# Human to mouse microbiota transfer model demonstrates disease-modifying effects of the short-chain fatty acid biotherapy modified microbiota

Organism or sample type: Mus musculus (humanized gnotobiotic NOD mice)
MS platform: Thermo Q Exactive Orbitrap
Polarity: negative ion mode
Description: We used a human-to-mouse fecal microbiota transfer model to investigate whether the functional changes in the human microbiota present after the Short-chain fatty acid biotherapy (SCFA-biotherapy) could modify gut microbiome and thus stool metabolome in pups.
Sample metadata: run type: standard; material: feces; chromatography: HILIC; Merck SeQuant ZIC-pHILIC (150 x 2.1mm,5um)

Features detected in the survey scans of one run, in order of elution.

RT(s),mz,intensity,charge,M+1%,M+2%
527,155.0462,6.3e4,-,-,-
527,118.9516,3.0e4,-,-,-
527,492.8333,2.9e4,-,-,-
529,100.9738,4.8e4,-,-,-
529,107.9341,3.7e4,-,-,-
529,556.8038,3.4e4,-,-,-
529,100.9920,3.3e4,-,-,-
529,414.8558,3.0e4,-,-,-
530,526.8364,3.2e4,-,-,-
532,282.0442,2.9e4,-,-,-
533,628.7696,1.2e5,-,-,-
533,145.9706,9.8e4,-,-,-
534,425.8432,5.4e4,-,-,-
535,632.7933,3.0e4,-,-,-
536,109.0407,1.1e5,-,-,-
536,107.0362,9.2e4,-,-,-
536,163.0621,5.8e4,-,-,-
537,640.7775,4.6e4,-,-,-
539,516.7907,4.3e4,-,-,-
540,562.7961,6.7e4,-,-,-
541,100.9923,3.1e4,-,-,-
542,377.9826,8.7e4,-,-,-
542,170.1016,3.2e4,-,-,-
542,450.8153,3.0e4,-,-,-
543,402.8718,4.3e4,-,-,-
543,381.8705,4.1e4,-,-,-
544,368.8704,4.0e4,-,-,-
547,473.8586,2.9e4,-,-,-
549,553.7995,3.0e4,-,-,-
550,235.9535,3.4e4,-,-,-
550,526.8373,3.1e4,-,-,-
550,531.8086,2.9e4,-,-,-
551,556.8051,5.4e4,-,-,-
551,436.8450,4.0e4,-,-,-
551,439.8526,3.2e4,-,-,-
552,478.8345,4.4e4,-,-,-
553,130.0662,5.5e4,-,-,-
553,373.8843,6.2e4,-,-,-
553,100.9734,3.8e4,-,-,-
554,343.0722,8.2e4,1,25,-
554,507.8347,3.6e4,-,-,-
554,373.2237,3.5e4,-,-,-
555,587.8006,3.5e4,-,-,-
556,101.9808,1.2e5,-,-,-
556,355.8727,1.2e5,-,-,-
556,100.9925,3.9e4,-,-,-
556,758.7521,3.0e4,-,-,-
557,190.0179,4.7e4,-,-,-
557,567.7997,3.0e4,-,-,-
558,142.0509,4.3e4,-,-,-
559,251.0786,1.2e5,-,-,-
560,139.0070,6.8e4,-,-,-
560,734.7337,5.3e4,-,-,-
560,227.0924,4.5e4,-,-,-
560,563.3114,3.0e4,-,-,-
561,523.8191,4.1e4,-,-,-
561,393.2002,4.0e4,-,-,-
561,511.8109,3.2e4,-,-,-
563,314.9001,4.0e4,-,-,-
564,308.8846,3.0e4,-,-,-
565,162.0196,4.8e4,-,-,-
565,481.8429,3.2e4,-,-,-
567,320.9026,5.3e4,-,-,-
569,495.9840,5.6e4,-,-,-
569,667.9181,4.1e4,-,-,-
570,455.9911,1.4e5,-,-,-
570,386.4380,3.9e4,-,-,-
571,390.0196,1.3e5,-,-,-
571,459.4174,5.3e4,-,-,-
571,583.9353,4.7e4,-,-,-
571,383.4299,3.3e4,-,-,-
572,110.9579,9.3e4,-,-,-
572,434.0092,4.7e4,-,-,-
572,406.4345,4.5e4,-,-,-
572,492.4029,3.9e4,-,-,-
572,185.9713,3.8e4,-,-,-
573,134.0475,8.5e4,-,-,-
573,439.4201,4.8e4,-,-,-
574,561.9549,9.0e4,1,18,-
574,539.9732,4.0e4,-,-,-
574,94.9903,4.0e4,-,-,-
574,512.4017,2.9e4,-,-,-
574,470.4207,2.9e4,-,-,-
575,100.9773,3.4e4,-,-,-
576,441.8633,3.3e4,-,-,-
577,946.6590,5.0e4,-,-,-
577,564.7929,4.1e4,-,-,-
577,182.0094,8.3e4,-,-,-
577,818.7089,3.9e4,-,-,-
577,152.0442,3.0e4,-,-,-
578,718.7599,1.1e5,-,-,-
578,587.7995,3.0e4,-,-,-
579,389.8766,6.6e4,-,-,-
579,908.7052,5.3e4,-,-,-
580,408.8545,1.5e5,-,-,-
580,652.7862,6.2e4,-,-,-
580,130.0872,3.5e4,-,-,-
580,670.7563,2.9e4,-,-,-
581,712.7445,4.8e4,-,-,-
581,478.8329,4.6e4,-,-,-
581,473.8587,3.7e4,-,-,-
581,609.7881,3.5e4,-,-,-
581,682.7701,3.1e4,-,-,-
582,450.8433,1.0e5,-,-,-
582,372.8591,6.1e4,-,-,-
582,590.8135,6.0e4,-,-,-
582,401.3692,4.3e4,-,-,-
582,100.9928,3.9e4,-,-,-
582,567.8008,3.2e4,-,-,-
583,397.8597,1.6e5,-,-,-
583,160.0536,5.4e4,-,-,-
583,589.9107,4.6e4,-,-,-
583,453.8492,4.1e4,-,-,-
583,299.8823,3.7e4,-,-,-
584,930.6885,1.1e5,-,-,-
584,606.7814,9.0e4,-,-,-
584,840.6983,8.5e4,-,-,-
584,288.8864,7.8e4,-,-,-
584,405.8465,6.6e4,-,-,-
584,503.8236,6.0e4,-,-,-
584,568.8316,4.8e4,-,-,-
584,333.8867,4.7e4,-,-,-
584,414.8499,3.9e4,-,-,-
584,341.8692,3.6e4,-,-,-
584,685.7765,3.5e4,-,-,-
584,624.8023,3.4e4,-,-,-
584,392.8551,3.3e4,-,-,-
584,406.8701,3.2e4,-,-,-
584,386.8685,3.2e4,-,-,-
585,417.8564,1.2e5,-,-,-
585,160.0296,8.0e4,-,-,-
585,662.7647,4.3e4,-,-,-
586,238.9131,7.9e4,-,-,-
586,458.8284,6.7e4,-,-,-
586,559.8130,5.9e4,-,-,-
586,470.8388,5.2e4,-,-,-
586,431.8678,4.6e4,-,-,-
586,665.7767,4.4e4,-,-,-
586,579.8126,4.0e4,-,-,-
586,534.8195,3.4e4,-,-,-
586,447.8332,3.3e4,-,-,-
586,511.8104,3.2e4,-,-,-
586,312.8761,2.9e4,-,-,-
587,378.8860,1.6e5,-,-,-
587,311.8918,1.4e5,-,-,-
587,522.8055,1.3e5,-,-,-
587,456.8329,1.3e5,-,-,-
587,375.8683,1.2e5,-,-,-
587,352.8637,1.1e5,-,-,-
587,109.0406,9.8e4,-,-,-
587,417.9750,7.7e4,-,-,-
587,462.8689,6.2e4,-,-,-
587,523.8188,6.1e4,-,-,-
587,145.0509,5.8e4,-,-,-
587,1014.6676,5.3e4,-,-,-
587,924.6737,4.8e4,-,-,-
587,629.9030,4.2e4,-,-,-
587,516.9641,4.2e4,-,-,-
587,100.9784,3.7e4,-,-,-
587,450.8147,3.5e4,-,-,-
587,481.8422,3.4e4,-,-,-
587,363.8599,3.3e4,-,-,-
587,467.8309,3.3e4,-,-,-
587,250.9207,3.1e4,-,-,-
588,265.0440,9.9e4,-,-,-
588,258.9093,8.6e4,-,-,-
588,371.0083,7.2e4,-,-,-
588,348.3874,6.0e4,2,57,-
588,576.8045,4.1e4,-,-,-
588,491.9020,4.1e4,-,-,-
588,584.7972,3.6e4,-,-,-
588,292.3970,3.3e4,-,-,-
588,296.9072,2.9e4,-,-,-
589,401.8708,9.1e4,-,-,-
589,305.0366,7.3e4,-,-,-
589,336.8965,6.5e4,-,-,-
589,361.8680,4.7e4,-,-,-
589,446.9051,4.4e4,-,-,-
589,327.0442,4.3e4,-,-,-
589,646.7787,4.1e4,-,-,-
589,137.0064,3.5e4,-,-,-
589,368.3834,3.4e4,-,-,-
589,458.9168,3.0e4,-,-,-
590,160.0539,7.8e4,-,-,-
590,335.8997,6.2e4,-,-,-
590,295.9068,4.5e4,-,-,-
590,353.8886,4.4e4,-,-,-
590,161.0377,4.1e4,-,-,-
590,385.9380,3.8e4,-,-,-
590,527.9729,3.2e4,-,-,-
591,279.0388,6.7e4,-,-,-
591,483.9468,6.2e4,-,-,-
591,137.0100,6.0e4,-,-,-
591,160.0223,5.5e4,-,-,-
591,345.3792,3.6e4,-,-,-
592,160.0627,8.7e4,-,-,-
592,476.9720,4.5e4,-,-,-
592,160.0142,4.2e4,-,-,-
592,186.1137,2.9e4,-,-,-
593,327.0237,4.9e4,-,-,-
593,119.0501,3.7e4,-,-,-
593,582.9347,3.0e4,-,-,-
594,396.9282,3.6e4,-,-,-
594,140.9659,2.9e4,-,-,-
595,100.9966,4.7e4,-,-,-
595,146.0246,3.7e4,-,-,-
595,261.1496,2.9e4,-,-,-
595,403.4201,4.2e4,-,-,-
595,528.3622,4.1e4,-,-,-
595,532.2580,3.5e4,-,-,-
595,386.4049,3.2e4,-,-,-
596,369.4159,8.2e4,-,-,-
596,431.3999,6.4e4,-,-,-
597,639.8844,1.0e5,-,-,-
597,438.1147,7.6e4,-,-,-
597,373.0236,7.1e4,-,-,-
597,111.0279,6.8e4,-,-,-
597,413.0164,5.5e4,-,-,-
597,517.3670,4.2e4,-,-,-
597,319.4386,3.9e4,-,-,-
597,518.9813,3.7e4,-,-,-
597,136.0401,3.1e4,-,-,-
597,188.9481,3.1e4,-,-,-
598,389.4125,6.6e4,-,-,-
598,464.3852,4.9e4,-,-,-
598,584.9526,3.5e4,-,-,-
599,438.9471,7.0e4,-,-,-
599,358.4219,7.0e4,-,-,-
599,536.2928,6.0e4,-,-,-
599,456.0482,4.9e4,-,-,-
599,427.1148,4.8e4,-,-,-
599,478.9876,4.7e4,-,-,-
599,276.0183,4.7e4,-,-,-
599,449.4858,4.5e4,-,-,-
599,331.0366,4.3e4,-,-,-
599,334.8757,3.5e4,-,-,-
599,391.9624,3.0e4,-,-,-
600,617.9012,8.0e4,-,-,-
600,250.0033,6.4e4,-,-,-
600,443.9279,6.0e4,-,-,-
600,484.0940,5.3e4,-,-,-
600,586.9011,5.1e4,-,-,-
600,405.1329,5.1e4,-,-,-
600,539.0268,4.8e4,-,-,-
600,428.4571,4.6e4,-,-,-
600,600.4459,4.6e4,-,-,-
600,742.4991,4.3e4,-,-,-
600,118.0296,4.2e4,-,-,-
600,522.9282,3.6e4,-,-,-
600,188.9311,3.5e4,-,-,-
600,555.0607,3.2e4,-,-,-
600,489.9580,3.1e4,-,-,-
601,414.4118,1.6e5,-,-,-
601,92.0266,6.1e4,-,-,-
601,132.0453,6.0e4,-,-,-
601,399.5089,4.9e4,-,-,-
601,527.9049,4.9e4,-,-,-
601,530.9118,4.6e4,-,-,-
601,396.9546,3.7e4,-,-,-
601,491.4738,3.6e4,-,-,-
601,469.9461,3.3e4,-,-,-
601,506.0765,3.0e4,-,-,-
602,467.9484,1.6e5,-,-,-
602,477.0264,1.5e5,-,-,-
602,279.0229,1.4e5,-,-,-
602,389.0984,1.4e5,-,-,-
602,296.0130,1.3e5,-,-,-
602,307.0514,1.1e5,-,-,-
602,441.4999,1.0e5,2,39,-
602,329.0600,8.8e4,-,-,-
602,343.9735,6.8e4,-,-,-
602,646.3825,6.4e4,-,-,-
602,465.9113,6.3e4,-,-,-
602,113.0357,5.0e4,-,-,-
602,447.9528,4.9e4,-,-,-
602,416.9643,4.8e4,-,-,-
602,230.0219,4.7e4,-,-,-
602,461.9310,4.3e4,-,-,-
602,195.0586,4.1e4,-,-,-
602,462.1128,3.7e4,-,-,-
602,421.9400,3.7e4,-,-,-
602,238.0095,3.6e4,-,-,-
602,633.8696,3.5e4,-,-,-
602,467.0163,3.1e4,-,-,-
603,555.9013,1.3e5,-,-,-
603,480.9377,1.3e5,-,-,-
603,148.0400,1.2e5,-,-,-
603,374.9738,1.2e5,-,-,-
603,329.0391,1.1e5,-,-,-
603,300.0101,9.9e4,-,-,-
603,201.1134,9.6e4,-,-,-
603,666.9729,8.6e4,-,-,-
603,281.0544,8.3e4,-,-,-
603,355.9675,7.4e4,-,-,-
603,511.9377,7.2e4,-,-,-
603,477.9301,7.1e4,-,-,-
603,232.0014,6.8e4,-,-,-
603,124.0015,6.8e4,-,-,-
603,377.9575,6.7e4,-,-,-
603,405.9739,5.9e4,-,-,-
603,549.8931,5.9e4,-,-,-
603,337.9660,5.8e4,-,-,-
603,234.0379,5.1e4,-,-,-
603,186.1137,3.8e4,-,-,-
603,745.8473,3.6e4,-,-,-
603,289.9954,3.3e4,-,-,-
603,311.0490,3.2e4,-,-,-
603,399.9386,3.2e4,-,-,-
603,155.0463,3.0e4,-,-,-
603,152.0716,2.9e4,-,-,-
604,452.4913,9.3e4,-,-,-
604,435.9413,7.8e4,-,-,-
604,494.4817,7.0e4,-,-,-
604,537.2874,6.6e4,-,-,-
604,308.4482,6.5e4,-,-,-
604,424.9476,5.1e4,-,-,-
604,485.9161,3.1e4,-,-,-
605,316.4306,9.3e4,-,-,-
605,601.0011,7.0e4,-,-,-
605,505.4737,5.2e4,-,-,-
605,372.4203,5.1e4,-,-,-
605,541.9063,4.2e4,-,-,-
605,594.8856,4.2e4,-,-,-
605,187.0612,3.0e4,-,-,-
605,401.4227,3.0e4,-,-,-
606,328.4444,1.4e5,-,-,-
606,411.4037,8.2e4,-,-,-
606,257.0412,6.4e4,-,-,-
606,394.9705,6.0e4,-,-,-
606,271.9941,4.9e4,-,-,-
606,715.4719,4.6e4,-,-,-
606,567.8945,3.3e4,-,-,-
606,439.9273,2.9e4,-,-,-
607,434.4073,1.3e5,-,-,-
607,520.3754,5.7e4,-,-,-
607,336.4287,5.4e4,-,-,-
607,573.3565,4.9e4,-,-,-
607,414.9118,3.1e4,-,-,-
607,156.0667,2.9e4,-,-,-
608,378.4184,7.7e4,-,-,-
608,422.3974,7.5e4,-,-,-
608,478.3840,6.2e4,-,-,-
608,442.3943,5.2e4,-,-,-
608,595.9207,4.9e4,-,-,-
608,488.9236,4.7e4,-,-,-
608,243.0872,3.0e4,-,-,-
609,528.3624,4.3e4,-,-,-
609,100.9920,4.2e4,-,-,-
609,348.4402,3.1e4,-,-,-
609,467.3941,1.2e5,-,-,-
609,475.3783,7.0e4,-,-,-
609,361.9319,3.5e4,-,-,-
610,517.3680,5.3e4,-,-,-
610,403.4203,5.0e4,-,-,-
610,135.0311,2.9e4,-,-,-
613,248.0653,4.8e4,-,-,-
613,265.1476,4.0e4,-,-,-
614,110.0358,9.3e4,-,-,-
614,535.9466,5.6e4,-,-,-
614,119.0349,5.5e4,-,-,-
615,385.9930,5.0e4,-,-,-
615,373.4341,4.9e4,-,-,-
615,100.9925,4.5e4,-,-,-
615,468.4070,3.4e4,-,-,-
615,325.9038,3.1e4,-,-,-
616,251.0672,8.4e4,-,-,-
616,469.9753,4.3e4,-,-,-
616,426.4163,3.6e4,-,-,-
616,270.0730,3.5e4,-,-,-
616,324.0191,3.4e4,-,-,-
616,429.9831,3.0e4,-,-,-
617,218.0545,1.6e5,-,-,-
617,346.0008,8.4e4,-,-,-
617,280.0291,4.4e4,-,-,-
617,320.4525,4.2e4,-,-,-
617,415.4249,3.7e4,-,-,-
618,91.0399,1.5e5,-,-,-
618,258.0471,7.4e4,-,-,-
618,154.0622,3.8e4,-,-,-
619,105.9359,1.3e5,-,-,-
619,116.9285,1.0e5,-,-,-
619,109.0406,5.8e4,-,-,-
619,178.8152,3.5e4,-,-,-
620,362.4433,5.6e4,-,-,-
621,108.0454,5.4e4,-,-,-
621,340.4485,3.1e4,-,-,-
622,100.9748,5.7e4,-,-,-
622,100.9936,3.9e4,-,-,-
624,100.9786,4.4e4,-,-,-
624,292.3970,3.4e4,-,-,-
625,400.4389,3.3e4,-,-,-
626,353.8886,5.9e4,-,-,-
626,392.4536,4.5e4,-,-,-
626,117.0364,4.4e4,-,-,-
626,529.9964,3.7e4,-,-,-
627,124.0515,1.6e5,-,-,-
627,384.0400,7.9e4,-,-,-
627,340.0761,6.9e4,-,-,-
627,403.4447,5.0e4,-,-,-
627,424.0323,4.3e4,-,-,-
